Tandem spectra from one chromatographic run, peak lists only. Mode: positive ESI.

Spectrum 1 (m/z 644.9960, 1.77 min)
m/e, abundance
335.0846, 95
337.1101, 57
407.0161, 51
428.0519, 62
430.8428, 65
517.6080, 59
544.1386, 100
565.8428, 57
568.7620, 65
581.8988, 95

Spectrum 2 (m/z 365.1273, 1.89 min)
m/e, abundance
220.9222, 55
252.1307, 49
276.1196, 60
288.9619, 100
324.1179, 40
329.1188, 36
338.2051, 43
351.0344, 45
363.1612, 36

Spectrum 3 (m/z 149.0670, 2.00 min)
m/e, abundance
105.0291, 100
125.0046, 36
128.0193, 32
130.0070, 36
132.0027, 36

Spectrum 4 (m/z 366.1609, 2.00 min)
m/e, abundance
84.0754, 82
118.0903, 100
192.0695, 76
203.1180, 71
232.9124, 79
263.9385, 76
271.0365, 85
272.8959, 76
322.1488, 97
347.6847, 76

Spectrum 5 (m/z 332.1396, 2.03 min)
m/e, abundance
149.0593, 100
150.0605, 17
185.0235, 11
226.9873, 9
254.1949, 8
264.0897, 8
285.0543, 8
315.1220, 10
323.0148, 10
330.1344, 8

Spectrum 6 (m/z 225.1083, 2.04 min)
m/e, abundance
105.0298, 6
129.9857, 6
166.1205, 7
180.1169, 9
186.9544, 7
206.0771, 10
206.1644, 6
207.0985, 14
217.1052, 6
225.1086, 100

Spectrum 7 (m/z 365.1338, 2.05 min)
m/e, abundance
117.0547, 5
118.0607, 5
155.0655, 4
190.9953, 4
217.0806, 4
225.0730, 4
227.1168, 5
290.0172, 5
337.0145, 4
365.1374, 100

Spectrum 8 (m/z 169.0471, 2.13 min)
m/e, abundance
80.0230, 5
84.9558, 8
125.9834, 6
126.0313, 7
141.0528, 44
167.0315, 6
169.0495, 100

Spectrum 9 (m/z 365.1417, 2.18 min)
m/e, abundance
130.0483, 6
184.0896, 6
243.0991, 6
283.1082, 5
289.9996, 6
300.1398, 9
321.1222, 35
349.0870, 5
358.1580, 5
365.1389, 100

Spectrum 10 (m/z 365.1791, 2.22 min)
m/e, abundance
120.0523, 12
130.0811, 12
163.0378, 15
165.0500, 12
220.1279, 13
236.1049, 14
319.1948, 13
347.1675, 15
348.1762, 15
365.1774, 100

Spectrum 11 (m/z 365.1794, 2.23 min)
m/e, abundance
137.0938, 11
143.1218, 9
219.0557, 8
295.9814, 9
307.1542, 9
317.1063, 9
341.8826, 9
346.1294, 11
347.1726, 16
365.1743, 100

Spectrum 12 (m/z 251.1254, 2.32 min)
m/e, abundance
103.0929, 7
156.0591, 5
203.9273, 6
203.9655, 5
221.0582, 7
225.0817, 7
234.0455, 6
234.0751, 7
235.1284, 6
251.1248, 100

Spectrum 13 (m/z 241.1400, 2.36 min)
m/e, abundance
81.0286, 8
114.9691, 9
127.0400, 22
146.9508, 10
201.0034, 13
211.0011, 11
212.1286, 8
232.0995, 9
236.9922, 11
241.1382, 100

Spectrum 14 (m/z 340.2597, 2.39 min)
m/e, abundance
163.0715, 6
181.0511, 5
209.1649, 23
210.1505, 6
226.1942, 6
227.1720, 9
322.2463, 33
323.2582, 10
338.1092, 34
340.2606, 100

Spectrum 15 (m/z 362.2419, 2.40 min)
m/e, abundance
163.0739, 4
180.0975, 4
261.1135, 3
273.0734, 4
291.0316, 3
309.1473, 3
345.1048, 4
355.9517, 3
360.2113, 6
362.2407, 100

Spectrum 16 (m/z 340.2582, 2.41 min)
m/e, abundance
120.0782, 9
145.0472, 8
156.0593, 11
228.1653, 10
295.0134, 9
318.9970, 9
322.2472, 23
323.2553, 10
338.1064, 93
340.2589, 100

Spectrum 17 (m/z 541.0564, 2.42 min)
m/e, abundance
156.0099, 21
158.0028, 2
267.1578, 2
271.0308, 100
272.0345, 13
273.0253, 10
283.1527, 2

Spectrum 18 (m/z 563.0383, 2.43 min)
m/e, abundance
271.0307, 12
291.1234, 8
293.0120, 100
293.0579, 6
294.0148, 15
295.0089, 18
311.0252, 7
337.1018, 8
560.1838, 7
561.2288, 8

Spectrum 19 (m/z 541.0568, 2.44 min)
m/e, abundance
156.0072, 17
157.0111, 7
271.0312, 100
272.0324, 12
273.0194, 13
283.1528, 7
337.0979, 7
461.3056, 9
462.2938, 7
538.2898, 10

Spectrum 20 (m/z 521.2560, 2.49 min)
m/e, abundance
81.0283, 3
211.1305, 3
254.0760, 3
281.1347, 3
326.1812, 4
337.1002, 3
375.1353, 3
470.1311, 4
518.7679, 4
521.2560, 100

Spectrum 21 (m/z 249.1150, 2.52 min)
m/e, abundance
128.0583, 8
151.0402, 7
172.0586, 10
181.0587, 8
187.0768, 12
213.1148, 14
216.0738, 8
221.0833, 10
231.1005, 15
249.1125, 100

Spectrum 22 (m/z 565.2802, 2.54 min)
m/e, abundance
249.0742, 4
251.1248, 3
287.1344, 2
337.1062, 25
338.1119, 4
365.0798, 2
460.1603, 2
563.1392, 11
563.2157, 2
565.2844, 100

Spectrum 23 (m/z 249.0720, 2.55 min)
m/e, abundance
176.0487, 5
187.0717, 4
195.0534, 5
215.0199, 3
221.0631, 5
222.0177, 3
232.0939, 3
233.0836, 5
239.0894, 5
249.0721, 100

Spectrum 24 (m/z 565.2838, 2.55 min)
m/e, abundance
218.0563, 5
249.0703, 7
323.1201, 4
337.1059, 49
338.1105, 10
366.0935, 4
527.1693, 8
544.0740, 4
563.1357, 16
565.2861, 100

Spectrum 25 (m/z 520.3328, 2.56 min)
m/e, abundance
89.0562, 17
133.0827, 33
134.0871, 15
177.1103, 44
221.1411, 24
337.1066, 34
397.2454, 15
469.6801, 13
503.3119, 100
504.3139, 84

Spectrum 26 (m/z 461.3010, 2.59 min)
m/e, abundance
231.0993, 7
239.9815, 7
264.0338, 7
295.1010, 7
349.1006, 9
353.1502, 7
356.1553, 7
415.2913, 9
459.1854, 11
461.2986, 100

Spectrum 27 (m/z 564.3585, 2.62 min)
m/e, abundance
101.0681, 16
133.0849, 57
177.1111, 16
277.0681, 30
337.1052, 100
338.1086, 16
372.1078, 20
421.7276, 17
547.3317, 50
564.3634, 62

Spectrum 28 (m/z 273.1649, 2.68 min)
m/e, abundance
97.0527, 7
118.0926, 10
162.0046, 7
200.0427, 9
222.0910, 8
239.1685, 7
242.1240, 9
254.0907, 8
255.0860, 7
273.1651, 100

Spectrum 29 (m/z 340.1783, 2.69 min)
m/e, abundance
163.0739, 3
206.0814, 3
224.0994, 3
228.0521, 4
267.1536, 5
302.0952, 4
305.0492, 3
318.6721, 3
338.1060, 31
340.1773, 100

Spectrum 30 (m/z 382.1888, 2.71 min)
m/e, abundance
126.0891, 6
187.0951, 6
252.1138, 7
258.1469, 5
292.0669, 6
300.1368, 6
363.1378, 5
379.6778, 7
380.1882, 17
382.1905, 100

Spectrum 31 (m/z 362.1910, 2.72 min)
m/e, abundance
89.0553, 2
133.0816, 3
189.0632, 1
289.1187, 1
302.1298, 2
309.2235, 1
310.1905, 1
359.6825, 2
360.1833, 3
362.1913, 100

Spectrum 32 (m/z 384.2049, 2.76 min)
m/e, abundance
124.0793, 3
180.1194, 2
222.0184, 1
269.0340, 1
343.2107, 1
359.6796, 1
381.6965, 2
382.1877, 1
382.2730, 2
384.2049, 100

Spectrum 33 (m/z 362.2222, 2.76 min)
m/e, abundance
89.0575, 100
133.0834, 75
163.0792, 32
177.1140, 46
197.0811, 32
199.1174, 27
243.1560, 31
265.1769, 30
271.1456, 31
344.1115, 29

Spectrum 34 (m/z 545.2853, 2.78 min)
m/e, abundance
89.0562, 4
133.0808, 4
337.1002, 6
534.2972, 4
534.7885, 3
542.2754, 22
542.7836, 14
543.2033, 3
543.2798, 9
545.2847, 100

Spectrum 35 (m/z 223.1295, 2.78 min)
m/e, abundance
145.0479, 7
153.9561, 7
165.1337, 5
175.1094, 6
194.0854, 9
207.1246, 6
209.9757, 12
214.0854, 10
223.1292, 100

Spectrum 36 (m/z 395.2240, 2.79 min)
m/e, abundance
89.0538, 99
133.0841, 100
144.0721, 98
166.0885, 100
177.1101, 70
188.1012, 46
210.1134, 52
211.0910, 45
232.1282, 54
245.0666, 31

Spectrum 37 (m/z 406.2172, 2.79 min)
m/e, abundance
125.0606, 2
144.0783, 3
245.1099, 2
272.1494, 14
273.1423, 3
324.1444, 3
403.7083, 7
404.1844, 3
404.2229, 2
406.2175, 100

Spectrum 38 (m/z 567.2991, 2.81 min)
m/e, abundance
133.0843, 5
254.1282, 3
267.1577, 5
337.1044, 4
556.7927, 3
556.8253, 3
564.2897, 22
564.7894, 9
565.2992, 11
567.3002, 100

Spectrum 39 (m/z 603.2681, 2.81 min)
m/e, abundance
133.0846, 11
245.0688, 24
263.0798, 22
337.1106, 13
415.1628, 100
416.1701, 40
417.1693, 14
437.2248, 13
567.2986, 11
601.2557, 12

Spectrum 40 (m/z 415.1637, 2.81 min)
m/e, abundance
89.0555, 100
133.0832, 56
144.0744, 69
177.0993, 23
188.1020, 21
221.1296, 22
245.0681, 33
263.0823, 43
413.2037, 31
415.1638, 92

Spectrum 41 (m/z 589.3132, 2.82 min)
m/e, abundance
89.0537, 3
133.0828, 3
177.1075, 4
239.1421, 3
578.3270, 4
578.8267, 4
586.3019, 18
586.8044, 12
587.3060, 7
589.3130, 100

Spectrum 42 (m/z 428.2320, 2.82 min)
m/e, abundance
89.0485, 3
133.0810, 3
188.1013, 5
231.1203, 4
241.1530, 4
303.1357, 3
425.7207, 7
426.2352, 5
426.7212, 4
428.2306, 100

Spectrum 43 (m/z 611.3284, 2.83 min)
m/e, abundance
89.0557, 2
133.0825, 6
177.1093, 4
261.1334, 3
365.1352, 2
600.8391, 10
608.3182, 25
608.8177, 17
609.3207, 8
611.3239, 100

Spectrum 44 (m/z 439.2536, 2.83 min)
m/e, abundance
89.0566, 100
133.0810, 54
144.0729, 39
155.0979, 32
166.0879, 32
177.1119, 48
188.1001, 61
210.1215, 37
232.1314, 22
437.2542, 22

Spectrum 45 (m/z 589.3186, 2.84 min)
m/e, abundance
89.0560, 16
133.0819, 46
177.1101, 17
228.1218, 8
287.1504, 12
578.8096, 7
586.3065, 24
586.8093, 19
587.2954, 11
589.3121, 100

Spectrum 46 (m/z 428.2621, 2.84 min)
m/e, abundance
87.0380, 13
89.0550, 43
102.0624, 31
124.0789, 25
133.0833, 100
146.0873, 15
155.0960, 47
168.1036, 24
177.1090, 83
243.1460, 15

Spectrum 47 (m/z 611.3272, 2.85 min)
m/e, abundance
89.0571, 9
133.0824, 7
177.1117, 6
180.0979, 3
600.3383, 8
608.3173, 23
608.8217, 13
609.3171, 11
609.8040, 2
611.3242, 100

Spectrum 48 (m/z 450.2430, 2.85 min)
m/e, abundance
89.0600, 3
133.0856, 5
188.1028, 3
210.1223, 5
380.2062, 4
439.2515, 3
439.7389, 3
447.2400, 4
448.2215, 4
450.2430, 100

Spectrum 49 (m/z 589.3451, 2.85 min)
m/e, abundance
89.0556, 76
133.0835, 100
177.1105, 75
195.1171, 32
199.0922, 48
219.1199, 45
337.1012, 85
507.2791, 33
558.0183, 39
586.3058, 40

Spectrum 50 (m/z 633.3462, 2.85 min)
m/e, abundance
89.0562, 6
133.0842, 4
177.1123, 4
221.1042, 3
343.1651, 5
622.3550, 4
630.3319, 21
630.8317, 16
631.3320, 5
633.3391, 100

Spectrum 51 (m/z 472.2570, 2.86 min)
m/e, abundance
133.0816, 3
166.0892, 3
241.1348, 2
347.1692, 3
461.2668, 3
461.7673, 2
469.2497, 5
469.7443, 11
470.2523, 5
472.2573, 100

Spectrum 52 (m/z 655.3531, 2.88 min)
m/e, abundance
133.0829, 4
177.1064, 5
337.1035, 9
338.1097, 7
644.3638, 4
644.8548, 4
652.3413, 19
652.8441, 11
653.3589, 7
655.3511, 100

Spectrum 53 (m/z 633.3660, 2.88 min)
m/e, abundance
89.0556, 57
133.0842, 100
177.1104, 50
244.1261, 24
343.1605, 25
344.1787, 27
469.2610, 26
630.3301, 95
630.8303, 33
631.3093, 32

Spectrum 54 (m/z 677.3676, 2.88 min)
m/e, abundance
133.0857, 7
177.1118, 10
337.0999, 15
365.1362, 10
666.3724, 7
674.3561, 27
674.8561, 18
675.3488, 12
675.8624, 7
677.3674, 100

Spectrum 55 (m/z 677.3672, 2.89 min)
m/e, abundance
89.0541, 5
133.0833, 6
337.1015, 5
365.1383, 10
666.3742, 5
666.8813, 4
674.3575, 19
674.8600, 13
675.3672, 6
677.3629, 100

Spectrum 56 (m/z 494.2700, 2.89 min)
m/e, abundance
89.0556, 7
133.0850, 6
151.0393, 10
276.1533, 6
437.1121, 4
491.2662, 15
491.7554, 10
492.1418, 3
492.2756, 6
494.2667, 100

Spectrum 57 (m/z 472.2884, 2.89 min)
m/e, abundance
89.0576, 54
102.0637, 50
133.0813, 68
155.0958, 30
177.1094, 100
221.1367, 50
265.1614, 30
271.1432, 37
347.1667, 36
461.2625, 30

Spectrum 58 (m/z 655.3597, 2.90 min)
m/e, abundance
89.0559, 20
133.0814, 34
177.1099, 12
337.1016, 43
338.1042, 34
339.1172, 10
644.3652, 11
652.3395, 23
652.8392, 36
655.3549, 100

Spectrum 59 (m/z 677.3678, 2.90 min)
m/e, abundance
89.0557, 7
133.0834, 16
177.1116, 7
337.1039, 6
365.1339, 8
666.3716, 5
674.3569, 18
674.8637, 23
675.3837, 4
677.3632, 100

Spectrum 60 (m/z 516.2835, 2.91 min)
m/e, abundance
166.0865, 3
188.1019, 2
234.0850, 2
477.2318, 2
505.7795, 3
513.2730, 5
513.7759, 2
514.2853, 3
514.7756, 2
516.2842, 100

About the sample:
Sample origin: Homo sapiens
MS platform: maXis
Material: feces
Clinical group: healthy
Title: DrugMetabolism
